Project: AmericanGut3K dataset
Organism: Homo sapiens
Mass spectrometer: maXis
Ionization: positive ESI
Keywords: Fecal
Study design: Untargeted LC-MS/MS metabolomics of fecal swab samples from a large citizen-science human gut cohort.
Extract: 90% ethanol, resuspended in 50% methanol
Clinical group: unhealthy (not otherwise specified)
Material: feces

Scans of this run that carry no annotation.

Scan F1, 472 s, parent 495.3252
(85.1017 2)
(87.0423 3)
(89.0611 8)
(133.0851 8)
(177.1093 6)
(221.1297 3)
(311.2313 2)
(311.2932 42)
(312.2928 11)
(495.3228 100)

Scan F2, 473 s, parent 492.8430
(89.0611 11)
(133.0823 13)
(177.1087 12)
(221.1578 5)
(267.2815 9)
(311.2921 100)
(312.2951 35)
(352.2153 5)
(435.2677 5)
(441.2705 5)

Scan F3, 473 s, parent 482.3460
(85.1012 9)
(89.0569 9)
(115.1164 7)
(133.0883 15)
(144.0788 8)
(188.0016 8)
(210.1229 9)
(311.2959 100)
(312.2955 23)
(480.5531 19)

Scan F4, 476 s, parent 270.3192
(85.0986 7)
(126.0663 6)
(256.2537 8)
(268.7623 4)
(270.3154 100)

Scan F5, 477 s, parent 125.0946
(84.0540 100)
(108.0891 96)

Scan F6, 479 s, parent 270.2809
(83.0851 52)
(85.0998 61)
(226.2632 94)
(234.0866 100)
(252.2691 70)

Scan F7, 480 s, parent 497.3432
(97.0972 2)
(139.1460 2)
(242.2888 2)
(309.7335 2)
(311.3070 2)
(479.3640 2)
(494.5679 38)
(494.6803 2)
(495.5697 24)
(497.3443 100)

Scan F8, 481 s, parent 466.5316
(89.0630 5)
(141.1868 4)
(175.0828 6)
(201.0233 4)
(221.1358 4)
(283.1748 4)
(287.2710 3)
(299.0652 4)
(407.1940 4)
(466.5340 100)

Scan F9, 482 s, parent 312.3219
(88.0757 3)
(93.0401 1)
(114.0583 2)
(151.1428 3)
(195.1293 2)
(238.1177 2)
(252.1923 2)
(269.0464 2)
(310.3086 8)
(312.3254 100)

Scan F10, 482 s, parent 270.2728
(111.0769 100)
(111.1160 79)

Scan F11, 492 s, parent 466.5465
(89.0617 65)
(98.9862 100)
(99.1207 32)
(164.1096 35)
(203.0943 39)
(203.1800 43)
(223.0642 64)
(299.0547 41)
(385.3044 49)
(464.5114 30)

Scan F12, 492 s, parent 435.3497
(85.1002 4)
(98.9836 100)
(149.0814 3)
(157.1068 4)
(197.0008 3)
(267.1804 11)
(416.1168 3)
(433.3087 6)

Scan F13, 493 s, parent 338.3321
(85.1005 5)
(97.1024 5)
(112.1171 6)
(200.1947 5)
(234.8991 5)
(240.2338 5)
(282.2950 5)
(298.3095 100)
(299.3134 19)
(336.3369 5)

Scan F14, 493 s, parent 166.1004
(84.0459 24)
(105.0385 7)
(124.0852 53)
(125.0841 10)
(148.0816 11)
(150.0632 6)
(166.0981 100)

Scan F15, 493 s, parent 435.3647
(98.9832 100)
(99.1156 3)
(116.9935 13)
(117.0890 3)
(119.0502 4)
(127.1494 4)
(133.1012 4)
(198.0255 6)
(267.1704 12)
(298.2004 3)

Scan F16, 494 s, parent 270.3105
(85.1024 6)
(95.0462 5)
(148.0850 7)
(205.1929 4)
(225.0028 7)
(270.3139 100)

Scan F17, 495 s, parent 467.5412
(89.0591 12)
(133.0851 17)
(195.1185 15)
(205.0152 14)
(228.2011 18)
(255.1990 14)
(341.2858 14)
(465.2822 15)
(465.3784 16)
(467.5394 100)

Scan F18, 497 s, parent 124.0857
(83.0595 3)
(84.0434 2)
(98.0635 1)
(107.0577 2)
(108.0660 2)
(124.0861 100)

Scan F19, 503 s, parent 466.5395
(89.0625 6)
(134.0858 5)
(169.0329 6)
(199.1456 4)
(205.1976 4)
(227.2051 4)
(242.2840 11)
(267.1498 4)
(300.0558 5)
(466.5326 100)

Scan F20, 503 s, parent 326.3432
(183.1400 6)
(184.8849 7)
(243.8800 6)
(261.8972 8)
(284.2926 14)
(285.8100 6)
(307.0924 6)
(324.2829 5)
(324.3196 6)
(326.3438 100)

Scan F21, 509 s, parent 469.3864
(89.0565 4)
(131.0333 4)
(214.2499 4)
(399.3397 5)
(427.3038 4)
(466.3856 4)
(466.5337 100)
(467.5378 67)
(467.7901 6)
(469.3862 77)

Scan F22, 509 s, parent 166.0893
(84.0433 15)
(124.0850 100)
(125.0858 30)

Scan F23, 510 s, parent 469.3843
(89.0609 4)
(123.1146 4)
(231.2074 4)
(243.8736 4)
(421.2482 5)
(466.5332 100)
(467.2493 4)
(467.3349 22)
(467.5375 64)
(469.3857 98)

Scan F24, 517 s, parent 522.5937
(100.0848 3)
(168.9217 4)
(215.1424 3)
(234.8851 3)
(324.6772 4)
(324.8056 3)
(482.5285 3)
(503.3069 5)
(520.5820 6)
(522.5985 100)

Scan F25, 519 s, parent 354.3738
(135.1186 5)
(217.0716 6)
(218.8182 7)
(245.0999 7)
(283.1723 7)
(284.2928 6)
(324.2346 7)
(338.3484 7)
(339.3489 6)
(354.3768 100)

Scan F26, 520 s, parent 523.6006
(190.8997 8)
(211.0361 4)
(233.1737 6)
(301.2715 4)
(377.1791 4)
(459.3958 8)
(520.5362 7)
(520.5877 7)
(521.5956 15)
(523.5992 100)

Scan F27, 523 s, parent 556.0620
(115.0768 19)
(117.0904 100)
(146.1088 19)
(175.1302 78)
(186.1230 46)
(233.1738 14)
(244.1663 26)
(291.2138 14)
(315.2398 21)
(554.4244 18)

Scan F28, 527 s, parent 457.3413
(187.0376 11)
(232.1111 8)
(287.0281 8)
(289.1740 7)
(410.3229 7)
(423.3108 7)
(443.1721 6)
(454.1252 9)
(455.3477 11)
(457.3450 100)

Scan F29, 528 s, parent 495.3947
(85.1009 5)
(98.9829 100)
(116.9932 12)
(267.1747 15)
(398.1189 4)
(435.3592 16)
(436.3563 4)
(457.3385 7)
(493.2123 4)
(493.5579 9)

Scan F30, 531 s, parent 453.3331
(85.0997 9)
(98.9826 54)
(187.0361 68)
(188.0453 10)
(205.0449 7)
(213.1660 8)
(267.1758 22)
(393.1880 8)
(397.2338 7)
(453.3288 100)

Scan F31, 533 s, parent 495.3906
(98.9835 100)
(116.9937 16)
(242.2818 9)
(267.1729 27)
(435.3565 31)
(436.3636 16)
(457.3376 11)
(458.2581 4)
(458.3516 5)
(493.5488 5)

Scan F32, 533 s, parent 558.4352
(98.9834 9)
(117.0920 9)
(124.0843 100)
(125.0767 10)
(126.0679 16)
(137.1037 7)
(233.1664 7)
(273.1863 8)
(313.1961 9)
(487.3301 8)

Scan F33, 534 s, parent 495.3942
(85.0999 4)
(98.9837 100)
(116.9942 14)
(267.1764 18)
(373.0284 3)
(435.3640 33)
(436.3574 4)
(457.3472 9)
(478.7487 4)
(493.5528 4)

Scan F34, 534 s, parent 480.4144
(87.0463 15)
(98.9849 100)
(99.1177 18)
(116.9966 28)
(212.0477 18)
(238.1921 20)
(267.1656 29)
(268.1736 17)
(436.3565 14)
(478.3051 16)

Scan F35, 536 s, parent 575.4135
(81.0301 48)
(117.0903 100)
(146.1095 30)
(175.1377 45)
(186.1215 37)
(215.1452 31)
(233.1736 26)
(389.2554 23)
(573.3511 38)
(575.4091 53)

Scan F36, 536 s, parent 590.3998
(215.1499 16)
(233.1724 24)
(309.3341 14)
(310.3169 23)
(371.2341 12)
(475.1740 14)
(547.3790 12)
(587.5490 56)
(588.5532 32)
(590.4041 100)

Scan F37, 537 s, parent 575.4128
(117.0902 100)
(146.1091 22)
(175.1319 56)
(186.1244 42)
(215.1438 31)
(233.1715 47)
(291.2254 25)
(313.2015 21)
(389.2593 18)
(575.4048 82)

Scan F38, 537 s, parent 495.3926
(98.9838 100)
(226.7447 5)
(267.1693 18)
(297.1106 3)
(435.3547 15)
(436.3604 8)
(457.3376 11)
(493.2987 4)
(493.5481 7)

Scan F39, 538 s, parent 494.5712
(98.9838 26)
(116.9945 4)
(117.0906 1)
(187.0362 1)
(267.1717 7)
(435.3589 7)
(436.3614 2)
(488.5687 1)
(492.5479 2)
(494.5669 100)

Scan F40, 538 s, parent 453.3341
(98.9837 30)
(109.0977 4)
(115.0723 3)
(187.0351 31)
(187.0612 4)
(198.1839 3)
(267.1682 5)
(302.8254 4)
(451.0868 3)
(453.3312 100)

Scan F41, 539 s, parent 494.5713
(88.9063 1)
(98.9838 28)
(116.9956 3)
(187.0336 3)
(242.2822 1)
(435.3524 3)
(436.8031 1)
(453.3392 2)
(492.4847 2)
(494.5655 100)

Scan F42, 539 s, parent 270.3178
(86.1028 51)
(101.0899 70)
(155.1797 84)
(158.1531 62)
(183.2134 100)
(243.8964 78)

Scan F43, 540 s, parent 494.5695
(85.0988 1)
(98.9841 22)
(187.0343 1)
(267.1730 6)
(435.3646 7)
(436.3661 2)
(453.3297 4)
(457.3416 2)
(492.5596 1)
(494.5644 100)

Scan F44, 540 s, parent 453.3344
(98.9832 57)
(133.0552 6)
(187.0357 60)
(188.0393 8)
(203.0876 5)
(267.1679 6)
(394.2617 6)
(434.2759 6)
(450.5071 9)
(453.3410 100)

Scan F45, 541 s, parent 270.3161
(76.0399 4)
(231.1128 5)
(254.1599 4)
(270.3124 100)

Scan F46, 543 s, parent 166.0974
(81.0489 3)
(83.0565 2)
(84.0440 2)
(84.9357 2)
(93.0616 2)
(113.9581 3)
(121.0753 4)
(124.0853 48)
(125.0918 6)
(166.0955 100)

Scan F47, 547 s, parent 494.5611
(98.9840 16)
(116.9928 2)
(267.1691 3)
(435.3601 4)
(436.3714 1)
(453.3282 2)
(457.3565 1)
(477.2663 1)
(492.5440 3)
(494.5651 100)

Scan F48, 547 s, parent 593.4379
(108.0848 13)
(117.0895 100)
(175.1324 65)
(186.1188 17)
(204.1525 25)
(233.1718 27)
(255.1539 13)
(310.3100 26)
(311.3105 19)
(591.3559 17)

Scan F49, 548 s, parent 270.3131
(108.0434 2)
(112.0538 2)
(148.0811 2)
(149.0692 2)
(183.1718 2)
(191.1295 2)
(228.0110 2)
(231.1370 2)
(268.2441 1)
(270.3146 100)

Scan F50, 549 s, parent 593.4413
(87.0459 14)
(117.0903 100)
(137.1113 13)
(175.1311 33)
(215.1454 22)
(233.1743 13)
(244.1652 30)
(310.3106 36)
(429.2872 14)
(590.0670 20)

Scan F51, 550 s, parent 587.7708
(108.0833 24)
(115.0738 28)
(117.0922 88)
(118.0931 26)
(123.1583 23)
(146.1124 37)
(175.1289 100)
(204.1496 24)
(233.1754 36)
(262.2037 20)

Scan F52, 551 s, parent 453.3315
(98.9856 6)
(187.0008 3)
(187.0359 33)
(188.0420 3)
(284.8221 3)
(341.2048 3)
(414.6680 5)
(435.3489 5)
(450.3262 3)
(453.3369 100)

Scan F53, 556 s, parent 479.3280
(98.9851 100)
(100.9909 8)
(116.9962 13)
(124.9365 14)
(243.1202 9)
(267.1669 18)
(277.9803 8)
(435.3502 20)
(463.2809 9)
(477.2790 8)

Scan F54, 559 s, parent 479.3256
(87.0450 17)
(98.9842 100)
(116.9956 19)
(119.0835 10)
(135.0069 9)
(267.1745 21)
(364.1835 9)
(435.3633 46)
(436.3593 23)
(479.3303 61)

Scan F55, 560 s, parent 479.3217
(98.9832 100)
(116.9866 6)
(129.0873 5)
(267.1662 12)
(311.1393 9)
(332.8232 5)
(342.2530 7)
(435.3471 7)
(444.1780 6)
(479.3228 73)

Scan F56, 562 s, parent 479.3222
(87.0441 4)
(98.9832 100)
(100.9863 6)
(127.0854 5)
(168.0395 6)
(267.1711 11)
(272.0567 4)
(311.1354 5)
(435.3609 10)
(479.3242 34)

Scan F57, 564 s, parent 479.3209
(98.9827 51)
(167.1083 5)
(267.1723 8)
(283.1695 5)
(311.1348 5)
(419.2378 7)
(431.3697 5)
(435.3615 13)
(463.4407 6)
(479.3242 100)

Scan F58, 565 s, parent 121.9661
(84.0550 4)
(121.9654 100)

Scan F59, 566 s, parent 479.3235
(87.0418 5)
(98.9841 46)
(116.9977 5)
(133.0660 6)
(137.0072 6)
(267.1858 9)
(312.3212 5)
(435.3543 11)
(436.3657 6)
(479.3196 100)

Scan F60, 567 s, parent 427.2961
(90.9750 57)
(95.0862 57)
(162.0559 55)
(165.0957 55)
(315.1288 68)
(324.2495 75)
(387.2715 59)
(407.1660 77)
(425.2692 98)
(425.2989 100)
